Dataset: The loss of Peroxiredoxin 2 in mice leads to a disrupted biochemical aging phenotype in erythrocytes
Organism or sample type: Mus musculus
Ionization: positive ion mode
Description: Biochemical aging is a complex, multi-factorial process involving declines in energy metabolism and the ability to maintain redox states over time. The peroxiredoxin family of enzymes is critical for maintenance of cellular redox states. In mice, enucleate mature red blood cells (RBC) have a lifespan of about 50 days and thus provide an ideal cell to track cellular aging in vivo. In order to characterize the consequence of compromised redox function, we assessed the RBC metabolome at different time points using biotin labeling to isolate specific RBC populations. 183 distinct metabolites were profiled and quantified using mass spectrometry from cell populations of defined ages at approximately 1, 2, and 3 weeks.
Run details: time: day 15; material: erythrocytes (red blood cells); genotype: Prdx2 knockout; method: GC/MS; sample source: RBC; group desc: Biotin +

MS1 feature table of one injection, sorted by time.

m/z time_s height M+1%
194.1 989 7.5e4 -
204.2 989 7.2e4 -
145.8 989 6.8e4 -
145.0 990 9.3e4 -
279.1 990 8.3e4 -
239.1 990 6.1e4 -
189.1 990 8.7e4 -
219.2 990 7.5e4 -
202.9 990 5.9e4 -
295.1 990 8.9e4 -
223.3 990 7.6e4 -
87.3 990 5.9e4 -
195.2 991 9.2e4 -
401.2 991 8.6e4 -
105.2 991 7.1e4 -
399.2 991 6.0e4 -
210.2 991 7.5e4 -
190.5 991 1.1e5 -
222.1 991 9.1e4 -
253.1 992 9.4e4 -
278.5 992 6.5e4 -
414.9 992 1.0e5 -
105.0 992 6.3e4 -
249.1 992 1.2e5 -
89.0 992 8.7e4 -
279.6 993 9.0e4 -
221.1 993 2.2e5 -
280.1 993 1.2e5 -
192.4 993 1.3e5 -
416.1 993 8.5e4 -
355.1 994 2.2e5 -
220.9 994 1.5e5 -
219.1 994 6.8e4 -
96.9 994 5.9e4 -
189.2 994 6.0e4 -
179.1 994 9.2e4 -
279.2 994 8.2e4 -
489.2 995 6.1e4 -
238.2 995 6.3e4 -
96.3 995 2.1e5 -
269.1 995 8.9e4 -
57.2 995 7.0e4 -
239.1 995 6.3e4 -
265.1 995 1.5e5 -
414.7 995 6.7e4 -
340.5 996 1.9e5 -
310.8 996 6.0e4 -
429.1 996 2.3e5 -
430.1 996 1.3e5 -
401.0 996 7.6e4 -
503.2 996 6.4e4 -
190.2 996 1.2e5 -
77.2 996 7.1e4 -
279.7 996 1.4e5 -
293.1 996 5.9e4 -
251.0 997 1.3e5 -
163.0 997 8.0e4 -
344.3 997 6.3e4 -
146.4 997 1.4e5 -
357.0 997 7.5e4 -
428.1 997 6.0e4 -
268.0 997 7.0e4 -
340.4 998 1.3e5 -
194.1 998 1.0e5 -
220.8 998 1.3e5 -
415.8 998 6.6e4 -
203.6 998 6.9e4 -
280.0 998 1.0e5 -
329.2 998 8.1e4 -
278.4 999 7.0e4 -
218.9 999 6.7e4 -
204.2 999 7.8e4 -
324.4 999 7.7e4 -
104.9 999 6.6e4 -
315.1 999 6.3e4 31
177.1 999 1.4e5 -
145.0 999 7.6e4 -
190.0 999 7.4e4 -
195.1 1000 7.2e4 -
268.1 1000 6.3e4 -
339.1 1000 6.2e4 -
278.9 1000 6.1e4 -
118.7 1000 6.1e4 -
221.5 1000 1.1e5 -
119.1 1000 1.0e5 -
89.0 1000 6.3e4 -
121.1 1000 6.1e4 -
266.2 1000 1.1e5 -
414.8 1000 9.8e4 -
254.5 1000 5.9e4 -
251.1 1000 1.1e5 -
428.7 1000 1.0e5 -
279.3 1000 9.1e4 -
115.0 1000 7.8e4 -
77.2 1000 6.2e4 -
96.4 1001 1.4e5 -
264.8 1001 1.2e5 -
239.1 1001 6.5e4 -
324.2 1001 6.5e4 -
190.6 1001 1.9e5 -
210.1 1001 9.1e4 -
339.8 1001 7.2e4 -
103.1 1001 7.7e4 -
219.2 1001 6.2e4 -
162.7 1001 9.6e4 -
250.4 1001 7.0e4 -
328.0 1002 9.7e4 -
194.0 1002 8.4e4 -
93.0 1002 6.2e4 -
284.1 1002 8.7e4 -
279.9 1002 8.4e4 -
202.9 1002 6.4e4 -
146.6 1003 2.4e5 -
204.6 1003 8.8e4 -
313.2 1003 8.7e4 -
55.2 1003 7.2e4 -
268.3 1003 6.6e4 -
344.2 1003 6.1e4 -
176.7 1003 9.3e4 -
264.6 1003 8.5e4 -
401.4 1003 6.6e4 -
356.1 1004 8.6e4 -
415.1 1004 1.1e5 -
75.4 1004 6.5e4 -
268.1 1004 9.4e4 -
131.2 1004 7.8e4 -
339.1 1004 6.2e4 -
134.1 1004 7.3e4 -
146.1 1005 1.0e5 -
416.1 1005 7.5e4 -
115.2 1005 7.4e4 -
339.4 1005 7.3e4 -
117.0 1005 7.0e4 -
311.2 1005 6.9e4 -
189.3 1005 6.3e4 -
401.1 1005 8.1e4 -
399.2 1005 7.5e4 43
279.2 1005 7.4e4 -
340.2 1006 7.5e4 -
121.1 1006 6.8e4 -
57.1 1006 6.1e4 -
162.4 1006 6.1e4 -
248.9 1006 9.3e4 -
328.2 1006 9.1e4 -
71.8 1006 1.3e5 -
222.2 1006 7.1e4 -
266.1 1007 1.1e5 -
269.1 1007 1.1e5 22
120.7 1007 7.4e4 -
176.0 1007 6.8e4 -
132.4 1007 6.1e4 -
239.0 1007 7.1e4 -
328.9 1007 7.1e4 -
280.3 1008 1.7e5 -
504.3 1008 6.7e4 -
222.9 1008 5.9e4 -
340.4 1008 1.2e5 -
204.2 1008 7.6e4 -
339.9 1008 6.9e4 -
205.1 1008 2.3e5 -
284.2 1009 8.6e4 -
145.1 1009 6.2e4 -
204.6 1009 1.4e5 -
295.1 1009 8.3e4 -
416.2 1009 7.4e4 -
339.0 1009 7.2e4 -
324.0 1009 5.9e4 -
279.5 1010 8.5e4 -
197.2 1010 8.1e4 -
312.2 1010 6.7e4 -
239.3 1010 6.2e4 -
326.1 1010 1.3e5 -
195.2 1010 8.4e4 -
265.2 1010 1.3e5 -
190.2 1010 1.0e5 -
132.3 1010 9.2e4 -
399.0 1010 7.0e4 -
503.0 1010 6.0e4 45
72.2 1010 1.3e5 -
95.3 1010 1.1e5 -
339.6 1011 1.1e5 -
356.1 1011 9.6e4 -
203.9 1011 7.0e4 -
327.2 1011 2.1e5 -
219.2 1011 7.4e4 -
313.0 1011 6.2e4 -
205.7 1012 2.1e5 -
103.0 1012 6.7e4 -
189.9 1012 6.7e4 -
416.1 1012 6.1e4 -
89.0 1012 5.9e4 -
210.1 1012 1.1e5 -
266.1 1012 9.1e4 -
118.8 1012 8.7e4 -
279.6 1012 7.9e4 -
344.0 1013 7.3e4 -
489.4 1013 7.0e4 -
134.1 1013 6.4e4 -
252.1 1013 7.6e4 -
179.1 1013 6.7e4 -
95.7 1013 1.6e5 -
340.4 1013 1.1e5 -
328.1 1013 8.9e4 -
278.7 1013 5.9e4 -
145.3 1014 8.2e4 -
105.1 1014 7.5e4 -
149.1 1014 9.0e4 -
239.0 1014 6.2e4 -
132.6 1014 1.4e5 -
146.3 1014 1.3e5 -
324.0 1014 5.9e4 -
284.1 1015 6.3e4 -
217.1 1015 6.3e4 -
194.1 1015 1.1e5 -
77.2 1015 8.3e4 -
503.2 1015 6.8e4 -
223.1 1015 6.3e4 -
354.7 1015 1.6e5 -
197.3 1016 8.9e4 -
328.2 1016 6.7e4 -
280.4 1016 1.9e5 -
179.2 1016 8.2e4 -
338.8 1016 7.6e4 -
195.0 1016 9.6e4 -
178.1 1016 6.3e4 -
192.1 1017 1.6e5 -
134.5 1017 7.7e4 -
176.6 1017 6.9e4 -
265.4 1017 6.4e4 -
278.8 1017 6.9e4 -
133.8 1017 6.7e4 -
222.1 1017 7.4e4 -
264.1 1017 5.9e4 -
117.1 1017 9.5e4 -
252.1 1017 6.8e4 -
253.1 1017 7.3e4 -
431.2 1018 8.8e4 39
134.4 1018 8.6e4 -
280.1 1018 8.4e4 -
489.3 1018 6.8e4 -
125.2 1018 5.9e4 -
401.1 1018 9.4e4 -
95.3 1018 6.2e4 -
339.2 1018 6.8e4 -
149.1 1019 1.0e5 -
203.4 1019 8.9e4 -
96.9 1019 6.8e4 -
339.5 1019 8.9e4 -
132.1 1019 8.3e4 -
204.3 1019 7.7e4 -
135.1 1019 1.3e5 -
72.0 1019 1.2e5 -
354.7 1019 1.1e5 -
249.1 1019 1.1e5 -
121.1 1019 6.6e4 -
415.1 1019 1.1e5 -
280.6 1020 2.2e5 -
264.6 1020 7.9e4 -
279.7 1020 6.8e4 -
293.2 1020 6.3e4 -
268.1 1020 1.1e5 -
189.7 1020 6.9e4 -
165.1 1020 6.3e4 -
279.1 1020 8.2e4 -
115.1 1020 7.9e4 -
134.1 1020 7.7e4 -
295.1 1020 7.7e4 -
195.1 1020 7.5e4 -
250.2 1020 7.3e4 -
220.1 1020 5.9e4 -
205.5 1020 1.3e5 -
328.0 1020 9.3e4 -
59.1 1021 1.2e5 -
415.3 1021 9.7e4 -
241.0 1021 6.3e4 -
190.4 1021 1.3e5 -
197.2 1021 1.0e5 -
71.6 1021 8.5e4 -
55.1 1021 6.4e4 -
278.4 1021 6.3e4 -
356.1 1022 1.0e5 -
239.2 1022 5.9e4 -
344.1 1022 7.0e4 -
340.2 1023 1.0e5 -
402.3 1023 6.8e4 -
254.2 1023 6.5e4 -
196.7 1023 5.9e4 -
428.9 1023 1.9e5 -
145.2 1023 6.7e4 -
96.6 1023 6.4e4 -
239.0 1024 6.6e4 -
204.7 1024 1.1e5 -
253.3 1024 9.5e4 -
149.1 1024 8.8e4 -
323.1 1024 7.5e4 -
97.0 1024 6.6e4 -
430.2 1024 1.1e5 -
194.2 1024 1.0e5 -
266.1 1024 9.3e4 -
204.3 1024 8.3e4 -
278.9 1024 8.0e4 -
163.3 1024 6.9e4 -
219.2 1024 6.8e4 -
295.1 1024 6.7e4 -
264.6 1024 6.2e4 -
284.1 1024 5.9e4 -
329.0 1025 7.1e4 -
253.0 1025 8.5e4 -
324.3 1025 8.4e4 -
222.2 1025 7.2e4 -
115.0 1025 7.4e4 -
146.3 1026 1.3e5 -
220.6 1026 9.9e4 -
84.9 1026 6.6e4 -
265.1 1026 1.7e5 -
149.1 1026 1.2e5 -
278.0 1026 5.9e4 -
146.0 1027 8.6e4 -
165.0 1027 7.0e4 -
103.1 1027 7.7e4 -
220.1 1027 6.5e4 -
210.1 1027 8.4e4 -
179.1 1027 7.3e4 -
132.4 1028 1.1e5 -
196.1 1028 7.9e4 -
203.1 1028 6.7e4 -
190.2 1028 6.4e4 -
249.1 1028 1.2e5 -
119.0 1028 1.0e5 -
250.9 1028 8.7e4 -
145.2 1029 6.3e4 -
71.0 1029 7.7e4 -
203.6 1029 9.3e4 -
399.1 1029 7.7e4 -
279.6 1029 1.3e5 -
264.9 1029 1.1e5 -
328.0 1029 7.1e4 -
210.3 1029 6.4e4 -
220.8 1030 1.4e5 -
95.2 1030 1.0e5 -
357.1 1030 7.9e4 -
218.8 1030 7.2e4 -
431.1 1030 1.2e5 -
325.7 1030 7.9e4 -
401.2 1030 9.6e4 -
78.2 1030 7.2e4 -
205.0 1031 1.6e5 -
344.1 1031 7.5e4 -
249.1 1031 8.8e4 -
121.1 1031 6.5e4 -
146.4 1031 1.1e5 -
163.0 1032 8.6e4 -
77.1 1032 7.1e4 -
327.6 1032 6.5e4 -
96.7 1032 8.7e4 -
132.0 1032 6.0e4 -
134.9 1032 1.0e5 -
266.2 1032 9.3e4 -
326.4 1032 9.0e4 -
428.7 1032 1.2e5 -
133.7 1032 9.3e4 -
91.2 1032 6.4e4 -
295.1 1033 6.4e4 -
432.1 1033 5.9e4 39
340.4 1033 1.1e5 -
196.7 1033 6.9e4 -
343.1 1033 1.6e5 -
266.5 1033 6.1e4 -
205.4 1033 2.2e5 -
280.0 1033 1.6e5 -
324.8 1033 1.1e5 -
251.1 1033 1.1e5 -
399.0 1033 8.4e4 -
105.1 1034 7.1e4 -
416.9 1034 5.9e4 -
428.5 1034 1.0e5 -
344.1 1034 7.8e4 -
221.2 1034 2.1e5 -
279.7 1034 8.0e4 -
279.2 1035 8.0e4 -
102.9 1035 7.6e4 -
324.1 1035 6.0e4 -
59.1 1035 1.5e5 -
328.1 1035 7.2e4 -
177.1 1035 1.0e5 -
339.5 1035 8.6e4 -
176.2 1035 7.9e4 -
197.2 1035 7.8e4 -
131.4 1035 6.7e4 -
266.0 1035 6.4e4 -
66.1 1035 6.2e4 -
250.6 1036 7.9e4 -
117.0 1036 7.3e4 -
338.8 1036 7.2e4 -
118.4 1036 6.5e4 -
87.1 1036 6.2e4 -
253.1 1036 1.2e5 -
280.1 1036 1.2e5 -
95.4 1036 8.3e4 -
76.9 1036 8.0e4 -
